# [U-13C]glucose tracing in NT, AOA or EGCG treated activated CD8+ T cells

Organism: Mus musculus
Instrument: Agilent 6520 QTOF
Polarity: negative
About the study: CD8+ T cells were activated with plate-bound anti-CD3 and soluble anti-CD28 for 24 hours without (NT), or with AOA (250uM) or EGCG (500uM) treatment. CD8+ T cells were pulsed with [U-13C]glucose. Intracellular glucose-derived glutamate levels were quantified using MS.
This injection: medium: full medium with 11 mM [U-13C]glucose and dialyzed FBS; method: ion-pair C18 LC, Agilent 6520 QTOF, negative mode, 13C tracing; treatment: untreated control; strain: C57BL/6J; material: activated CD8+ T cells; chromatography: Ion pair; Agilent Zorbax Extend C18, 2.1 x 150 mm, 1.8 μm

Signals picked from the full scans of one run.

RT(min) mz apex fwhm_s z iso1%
6.58 576.982 1.3e3 1 - -
6.59 132.048 3.3e3 3 - -
6.59 337.062 3.2e3 1 1 25
6.59 321.101 3.0e3 2 - -
6.59 129.037 2.6e3 2 - -
6.59 339.069 2.6e3 2 - -
6.59 322.103 2.4e3 2 - -
6.59 457.019 2.3e3 2 1 33
6.59 133.050 1.8e3 4 - -
6.59 105.066 3.0e3 3 - -
6.59 104.063 3.0e3 3 - -
6.59 341.078 1.9e3 2 - -
6.59 131.047 3.3e3 3 - -
6.59 567.975 2.4e3 1 - -
6.59 785.907 1.5e3 1 - -
6.59 687.935 1.3e3 1 - -
6.60 448.017 4.5e3 3 1 24
6.60 548.000 3.3e3 4 - -
6.60 450.022 2.7e3 4 - -
6.60 665.956 2.4e3 1 - -
6.60 667.961 1.5e3 1 - -
6.60 569.982 1.5e3 2 - -
6.60 106.069 1.5e3 2 - -
6.60 333.068 1.3e3 2 - -
6.61 331.066 2.6e3 3 - -
6.61 332.071 2.5e3 3 - -
6.61 779.089 2.5e3 2 - -
6.61 781.094 1.7e3 2 1 61
6.61 877.062 1.4e3 3 1 51
6.61 657.124 4.1e3 2 1 45
6.61 757.107 2.8e3 2 1 58
6.61 663.142 2.1e3 2 1 54
6.61 755.099 2.4e3 2 1 43
6.61 272.089 2.2e3 2 - -
6.61 777.081 1.8e3 2 1 53
6.61 761.115 1.5e3 2 1 48
6.62 314.097 1.6e3 3 - -
6.62 664.141 1.4e3 2 - -
6.62 288.067 1.3e3 2 - -
6.62 384.080 3.8e3 2 1 40
6.63 446.012 1.3e3 3 1 40
6.63 431.057 2.6e3 3 - -
6.63 643.974 1.6e3 4 1 25
6.63 643.969 1.8e3 2 - -
6.63 462.061 1.4e3 2 - -
6.64 549.005 1.3e3 4 - -
6.64 295.080 1.9e3 2 - -
6.65 210.963 4.3e3 7 - -
6.65 412.881 2.2e3 7 - -
6.65 293.071 1.8e3 4 - -
6.66 674.781 3.3e3 7 - -
6.66 794.739 1.8e3 7 - -
6.66 140.986 1.6e3 7 - -
6.66 113.989 3.8e3 8 - -
6.66 816.721 1.7e3 4 - -
6.66 74.025 1.6e3 3 - -
6.66 305.997 1.5e3 2 - -
6.66 477.926 1.3e3 2 - -
6.66 259.089 1.3e3 2 - -
6.67 186.037 2.9e3 2 - -
6.67 357.968 2.7e3 2 - -
6.67 236.023 2.3e3 3 - -
6.67 232.943 2.3e3 5 - -
6.67 203.066 2.1e3 2 - -
6.67 132.868 1.5e3 7 - -
6.67 696.762 3.0e3 4 - -
6.67 955.972 2.4e3 6 - -
6.67 478.827 2.1e3 4 - -
6.67 598.785 1.8e3 3 - -
6.67 318.876 1.5e3 6 - -
6.67 718.744 1.4e3 3 - -
6.68 296.981 2.5e3 5 - -
6.68 221.051 2.4e3 4 - -
6.68 116.927 2.7e3 3 1 17
6.69 347.928 1.6e3 2 - -
6.69 176.002 1.3e3 2 - -
6.69 284.916 3.1e3 5 - -
6.69 154.928 1.9e3 5 - -
6.69 205.990 1.8e3 2 - -
6.70 108.012 4.5e3 2 - -
6.70 227.972 2.7e3 2 - -
6.70 358.869 1.3e3 5 - -
6.70 100.934 3.1e3 7 - -
6.70 98.973 1.6e3 7 - -
6.71 134.865 1.7e3 8 - -
6.71 296.894 1.6e3 7 - -
6.71 185.075 1.3e3 8 - -
6.71 283.053 4.0e3 6 - -
6.71 254.922 1.7e3 4 - -
6.71 144.923 1.4e3 6 - -
6.71 134.891 1.3e3 7 - -
6.72 570.792 1.3e3 7 - -
6.72 124.007 1.7e3 7 - -
6.72 226.982 1.4e3 3 - -
6.72 196.894 3.1e3 4 - -
6.72 116.929 3.0e3 7 - -
6.72 450.832 1.7e3 7 - -
6.72 330.877 1.4e3 4 - -
6.72 428.850 1.3e3 4 - -
6.72 668.765 1.3e3 4 - -
6.73 296.984 1.8e3 2 - -
6.74 154.975 2.4e3 10 - -
6.74 200.017 2.0e3 7 - -
6.74 335.129 1.4e3 5 - -
6.75 252.993 4.1e3 6 - -
6.76 234.020 3.0e3 4 - -
6.76 491.907 1.9e3 5 - -
6.76 273.971 1.6e3 7 - -
6.76 231.010 4.1e3 4 - -
6.76 410.018 2.4e3 4 - -
6.76 256.001 2.3e3 5 - -
6.76 294.073 1.9e3 4 - -
6.76 408.013 1.4e3 4 - -
6.76 446.083 1.3e3 3 - -
6.77 118.015 2.6e3 3 - -
6.77 267.072 2.4e3 6 1 21
6.77 116.019 2.1e3 4 - -
6.77 71.014 1.8e3 3 - -
6.77 371.948 4.4e3 5 1 24
6.77 89.043 4.0e3 3 - -
6.77 407.008 3.2e3 4 - -
6.77 411.021 2.0e3 4 - -
6.77 445.078 1.8e3 3 - -
6.77 374.960 1.7e3 4 - -
6.77 442.069 1.4e3 3 - -
6.77 393.931 1.3e3 5 - -
6.78 117.013 4.5e3 3 - -
6.78 114.018 3.8e3 4 - -
6.78 409.015 3.0e3 4 - -
6.78 91.050 2.3e3 3 - -
6.78 444.077 1.5e3 3 - -
6.78 293.069 4.0e3 4 - -
6.78 276.102 2.3e3 4 - -
6.78 373.954 2.8e3 5 - -
6.78 1033.989 2.1e3 5 1 26
6.79 349.966 2.2e3 6 - -
6.79 300.103 1.3e3 3 - -
6.80 316.125 2.3e3 2 - -
6.80 275.090 1.7e3 2 - -
6.82 132.867 1.5e3 5 - -
6.83 116.928 2.9e3 4 - -
6.83 140.986 1.9e3 3 - -
6.83 261.071 1.4e3 4 - -
6.83 98.973 1.4e3 3 - -
6.84 198.917 3.6e3 4 - -
6.84 284.916 1.6e3 3 - -
6.84 196.895 2.6e3 4 - -
6.84 283.053 2.0e3 3 - -
6.85 218.034 1.6e3 4 - -
6.85 330.876 1.5e3 3 - -
6.85 955.974 1.9e3 5 - -
6.85 192.057 1.7e3 2 - -
6.85 426.035 3.2e3 2 - -
6.85 269.977 2.6e3 3 - -
6.85 134.865 1.3e3 3 - -
6.86 213.048 4.2e3 1 - -
6.86 251.061 3.2e3 2 - -
6.86 311.092 2.9e3 2 - -
6.86 384.982 2.1e3 1 - -
6.86 428.045 1.6e3 2 - -
6.86 233.077 1.4e3 2 - -
6.86 245.042 2.4e3 4 - -
6.86 574.990 1.9e3 1 - -
6.86 433.072 1.8e3 1 - -
6.87 455.027 4.0e3 1 - -
6.87 477.012 2.3e3 2 - -
6.87 525.100 1.6e3 2 - -
6.87 566.155 1.3e3 2 - -
6.87 617.129 4.0e3 1 1 23
6.87 567.168 1.4e3 1 - -
6.87 611.114 1.4e3 2 1 33
6.87 519.084 1.3e3 2 - -
6.87 548.188 1.3e3 2 - -
6.87 128.039 2.8e3 2 - -
6.88 1017.334 1.8e3 2 1 49
6.88 513.146 2.8e3 10 - -
6.88 132.923 1.4e3 5 - -
6.90 474.149 1.4e3 3 - -
6.91 752.237 2.0e3 8 1 67
6.92 1158.095 2.5e3 7 - -
6.93 107.045 1.9e3 2 - -
6.93 105.039 1.4e3 2 - -
6.93 427.149 1.9e3 2 - -
6.96 500.172 2.1e3 9 - -
6.98 409.103 3.0e3 4 - -
6.98 758.255 3.7e3 6 1 73
6.98 411.097 1.7e3 4 - -
6.99 378.019 1.6e3 9 - -
7.00 1017.334 2.1e3 4 1 60
7.00 338.069 1.3e3 4 - -
7.01 871.191 1.6e3 3 1 31
7.01 247.056 2.4e3 6 - -
7.01 611.111 1.9e3 5 1 21
7.01 210.963 1.6e3 4 - -
7.01 249.062 1.5e3 2 - -
7.02 1034.993 1.4e3 10 - -
7.02 392.127 1.4e3 1 - -
7.02 296.984 2.7e3 6 - -
7.02 877.209 2.1e3 2 1 31
7.02 134.866 2.0e3 7 - -
7.02 181.028 1.5e3 2 - -
7.02 248.055 1.4e3 2 - -
7.03 511.085 2.3e3 1 - -
7.03 545.164 1.7e3 1 - -
7.03 737.085 1.3e3 2 1 26
7.03 199.033 4.2e3 3 - -
7.03 477.008 2.5e3 2 - -
7.04 314.906 1.8e3 2 - -
7.04 133.038 1.7e3 2 - -
7.04 248.052 1.6e3 3 - -
7.04 574.996 1.3e3 2 - -
7.04 367.060 2.7e3 3 - -
7.04 591.247 1.4e3 3 - -
7.04 405.036 1.3e3 2 - -
7.04 296.983 2.9e3 21 - -
7.04 245.043 2.2e3 3 - -
7.04 439.087 1.3e3 1 - -
7.05 443.055 1.4e3 4 - -
7.06 602.183 3.7e3 3 1 29
7.06 356.076 3.0e3 3 - -
7.06 611.174 2.2e3 2 - -
7.06 562.211 2.1e3 2 - -
7.06 874.290 1.8e3 2 - -
7.06 605.190 1.7e3 3 - -
7.07 871.283 3.9e3 2 1 28
7.07 868.276 2.7e3 2 1 31
7.07 559.202 2.4e3 2 - -
7.07 455.058 2.1e3 2 - -
7.07 816.308 2.1e3 1 1 25
7.07 819.318 2.1e3 2 1 28
7.07 679.163 1.3e3 2 - -
7.07 373.097 3.2e3 3 - -
7.07 709.151 2.7e3 3 - -
7.07 614.176 2.6e3 1 - -
7.07 712.158 2.3e3 2 1 29
7.07 731.132 2.2e3 3 1 23
7.07 133.026 1.5e3 6 - -
7.07 429.102 1.3e3 3 - -
7.08 452.049 4.4e3 4 - -
7.08 134.037 2.6e3 12 - -
7.08 297.076 1.5e3 3 - -
7.08 425.068 2.0e3 3 - -
7.08 734.139 1.9e3 3 1 27
7.09 422.059 4.1e3 3 - -
7.09 477.036 1.8e3 2 - -
7.09 134.868 1.5e3 1 - -
7.09 248.970 2.3e3 2 - -
7.09 474.030 3.5e3 4 1 21
7.09 572.007 2.2e3 3 1 16
7.10 337.058 1.4e3 2 - -
7.11 172.001 3.0e3 13 - -
7.11 243.043 1.4e3 2 - -
7.11 144.923 1.3e3 9 - -
7.11 301.053 3.9e3 6 - -
7.11 221.054 1.8e3 8 - -
7.11 323.032 1.6e3 7 - -
7.12 210.963 2.0e3 8 - -
7.12 232.942 1.5e3 7 - -
7.12 226.979 1.3e3 3 - -
7.13 357.068 3.5e3 2 - -
7.13 456.843 1.5e3 6 - -
7.13 247.053 1.5e3 2 - -
7.14 174.016 4.0e3 8 - -
7.14 336.887 3.2e3 6 - -
7.14 154.927 1.5e3 6 - -
7.14 114.993 1.5e3 11 - -
7.14 247.057 1.4e3 2 - -
7.15 198.917 3.1e3 7 - -
7.15 434.863 1.9e3 6 - -
7.15 226.984 1.5e3 2 - -
7.15 284.915 1.7e3 6 - -
7.15 182.989 1.4e3 12 - -
7.16 451.124 1.9e3 3 - -
7.16 124.007 1.6e3 8 - -
7.16 196.895 1.3e3 6 - -
7.16 252.003 2.2e3 4 - -
7.16 140.986 1.9e3 10 - -
7.16 185.076 1.3e3 3 - -
7.17 283.052 1.5e3 3 - -
7.17 154.027 4.3e3 4 - -
7.18 221.051 1.7e3 4 - -
7.18 171.004 1.5e3 6 - -
7.19 372.080 1.3e3 2 - -
7.20 453.965 1.5e3 2 - -
7.20 337.017 3.0e3 3 - -
7.20 434.998 1.6e3 3 - -
7.21 412.039 4.5e3 3 1 11
7.21 431.984 3.4e3 2 - -
7.21 451.088 2.8e3 1 - -
7.21 360.067 1.8e3 3 - -
7.21 285.045 1.8e3 2 - -
7.21 529.119 3.1e3 2 1 15
7.21 585.167 1.7e3 2 - -
7.22 382.120 3.6e3 2 1 11
7.22 429.104 2.7e3 2 - -
7.22 432.114 2.5e3 1 - -
7.22 454.096 2.2e3 2 - -
7.22 282.036 3.9e3 4 - -
7.22 385.130 1.6e3 2 - -
7.22 475.145 3.3e3 2 1 18
7.22 528.190 2.5e3 2 - -
7.22 498.100 1.7e3 2 - -
7.22 615.179 1.4e3 1 - -
7.22 531.196 1.3e3 1 - -
7.23 495.088 4.0e3 2 1 25
7.23 400.123 3.3e3 2 - -
7.23 219.059 1.6e3 1 - -
7.24 296.051 2.9e3 6 - -
7.24 248.972 2.7e3 14 - -
7.25 281.038 4.4e3 7 - -
7.25 122.985 1.4e3 6 - -
7.26 927.209 2.9e3 4 1 25
7.26 1012.299 2.8e3 3 1 33
7.26 799.244 1.5e3 3 1 24
7.26 777.260 4.2e3 3 1 23
7.26 714.153 2.2e3 4 - -
7.26 842.120 1.3e3 6 - -
7.26 767.231 1.3e3 3 1 27
7.26 220.033 3.8e3 7 - -
7.26 955.972 3.5e3 18 - -
7.26 616.177 1.9e3 5 - -
7.26 584.166 1.5e3 4 - -
7.26 949.191 1.5e3 5 - -
7.27 744.143 4.3e3 5 1 21
7.27 561.077 1.9e3 7 - -
7.27 851.214 1.6e3 4 1 39
7.27 957.968 1.5e3 8 - -
7.28 766.125 2.2e3 6 1 27
7.28 531.087 3.4e3 6 1 13
7.29 583.059 3.0e3 8 1 15
7.30 378.012 3.0e3 10 - -
7.32 348.022 1.8e3 9 - -
7.32 399.993 2.7e3 8 - -
7.35 133.029 2.2e3 10 - -
7.35 276.084 2.6e3 3 - -
7.35 230.072 1.7e3 4 - -
7.36 136.042 1.5e3 5 - -
7.36 223.048 1.4e3 4 - -
7.37 134.037 4.5e3 10 - -
7.37 221.052 4.2e3 3 - -
7.37 366.109 3.4e3 3 - -
7.37 283.049 2.5e3 4 - -
7.37 146.046 1.7e3 10 - -
7.37 132.867 2.1e3 36 - -
7.37 482.080 1.4e3 2 - -
7.37 239.033 2.7e3 6 - -
7.37 242.096 1.3e3 2 - -
7.38 135.039 3.1e3 10 - -
7.38 197.039 3.0e3 15 - -
7.38 306.076 1.6e3 8 - -
7.38 300.102 1.6e3 3 - -
7.38 134.865 2.2e3 21 - -
7.38 234.028 1.8e3 16 - -
7.39 320.075 3.2e3 1 - -
7.39 439.084 1.3e3 5 - -
7.41 113.989 4.4e3 75 - -
7.41 141.000 1.4e3 3 - -
7.41 323.077 3.7e3 6 - -
7.42 259.969 3.6e3 9 - -
7.42 207.999 2.7e3 6 - -
7.43 296.985 2.2e3 17 - -
7.43 314.904 1.7e3 16 - -
7.43 357.947 1.8e3 9 - -
7.43 141.010 1.5e3 6 - -
7.45 288.085 3.2e3 4 - -
7.45 386.061 2.4e3 4 - -
7.45 324.065 1.4e3 3 - -
7.46 494.170 2.0e3 5 - -
7.46 229.078 1.4e3 2 - -
7.47 140.985 1.8e3 4 - -
7.48 198.917 1.6e3 25 - -
7.48 140.990 1.8e3 5 - -
7.50 354.061 3.2e3 5 - -
7.51 391.123 1.9e3 8 - -
7.51 450.120 1.5e3 9 - -
7.51 335.134 1.4e3 4 - -
7.52 494.166 1.7e3 4 - -
7.52 134.865 1.5e3 1 - -
7.52 467.139 1.5e3 4 - -
7.53 399.154 3.4e3 3 - -
7.53 571.084 1.4e3 6 - -
7.53 353.148 2.6e3 4 - -
7.55 248.970 2.5e3 18 - -
7.55 226.926 1.3e3 24 - -
7.55 237.090 1.4e3 16 - -
7.59 307.112 1.5e3 2 - -
7.60 154.927 1.5e3 11 - -
7.60 208.922 1.4e3 1 - -
7.61 232.942 1.3e3 10 - -
7.61 306.071 1.8e3 10 - -
7.61 211.075 1.5e3 3 - -
7.61 336.885 1.5e3 19 - -
7.61 226.981 1.4e3 4 - -
7.62 296.981 1.8e3 5 - -
7.63 308.076 3.4e3 8 - -
7.63 284.914 1.4e3 5 - -
7.64 351.071 4.1e3 7 - -
7.64 280.046 3.0e3 6 - -
7.64 346.056 1.7e3 9 - -
7.65 280.048 2.9e3 2 - -
